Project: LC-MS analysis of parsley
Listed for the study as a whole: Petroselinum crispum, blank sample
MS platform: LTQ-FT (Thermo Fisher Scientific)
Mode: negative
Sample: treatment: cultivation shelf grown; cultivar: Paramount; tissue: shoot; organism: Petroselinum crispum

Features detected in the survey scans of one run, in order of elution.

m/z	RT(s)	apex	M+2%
583.225	2534	3.8e4	-
875.392	2534	3.7e4	-
833.345	2534	3.6e4	-
675.193	2534	3.3e4	-
655.152	2534	2.6e4	-
947.246	2534	2.5e4	-
503.250	2536	5.0e4	-
1021.248	2536	5.0e4	17
841.350	2536	3.9e4	-
463.219	2536	2.9e4	-
341.124	2536	2.6e4	-
545.151	2537	7.9e4	-
915.351	2537	4.3e4	-
897.231	2537	3.5e4	-
695.219	2540	3.4e4	-
593.281	2542	8.9e4	-
631.261	2542	2.5e4	-
649.235	2542	2.2e4	-
451.182	2543	5.6e4	-
877.335	2543	3.7e4	-
873.303	2545	9.4e4	5
651.267	2545	6.9e4	-
613.214	2545	6.8e4	-
465.234	2545	5.5e4	-
771.199	2545	3.7e4	-
865.335	2545	2.1e4	-
1039.295	2547	4.0e4	-
500.243	2547	3.5e4	-
725.193	2547	3.5e4	-
629.245	2547	3.4e4	-
507.201	2547	2.8e4	-
453.234	2547	2.4e4	-
973.451	2547	2.1e4	-
461.203	2549	1.2e5	-
1009.450	2549	5.8e4	-
524.199	2549	3.1e4	-
543.172	2552	4.1e4	-
591.266	2554	3.5e4	-
847.325	2554	3.3e4	-
809.287	2554	2.4e4	-
517.156	2554	2.3e4	-
532.197	2554	2.3e4	-
479.214	2556	2.3e4	-
817.314	2558	2.6e4	-
377.182	2558	2.3e4	-
651.250	2558	2.2e4	-
1069.306	2558	2.2e4	-
385.114	2560	8.1e4	-
1051.390	2562	1.0e5	17
463.182	2562	3.5e4	-
855.387	2562	3.3e4	-
545.188	2564	6.4e4	-
625.141	2564	5.3e4	-
945.288	2564	4.4e4	-
975.301	2564	3.8e4	-
1169.323	2564	3.6e4	38
383.135	2566	5.5e4	-
393.177	2566	5.1e4	-
441.198	2566	3.9e4	-
1177.385	2566	3.0e4	-
497.224	2566	2.5e4	-
399.130	2566	2.5e4	-
1074.349	2566	2.4e4	-
614.228	2566	2.4e4	-
1082.410	2568	7.1e4	17
761.252	2568	4.9e4	-
688.726	2568	3.3e4	-
433.208	2568	3.3e4	-
690.995	2568	2.6e4	-
723.199	2568	2.1e4	-
1059.323	2570	1.1e5	17
983.363	2570	8.0e4	-
459.151	2570	5.4e4	-
1003.332	2570	3.7e4	18
341.124	2570	3.1e4	-
475.219	2570	2.8e4	-
1255.433	2570	2.6e4	-
1093.436	2572	5.2e4	-
349.187	2572	2.7e4	-
641.266	2572	2.3e4	-
1021.342	2572	2.3e4	-
691.004	2572	2.1e4	-
913.373	2574	6.8e4	-
989.331	2574	6.3e4	-
485.224	2574	5.9e4	-
863.320	2574	2.8e4	-
951.352	2574	2.8e4	-
825.210	2574	2.5e4	-
335.171	2574	2.5e4	-
565.179	2574	2.5e4	-
503.250	2574	2.4e4	-
584.162	2574	2.2e4	-
614.204	2574	2.1e4	-
859.419	2576	8.7e4	-
355.086	2576	4.0e4	-
499.219	2576	3.9e4	-
443.193	2576	2.8e4	-
601.178	2576	2.7e4	-
582.183	2576	2.2e4	-
993.399	2576	2.1e4	-
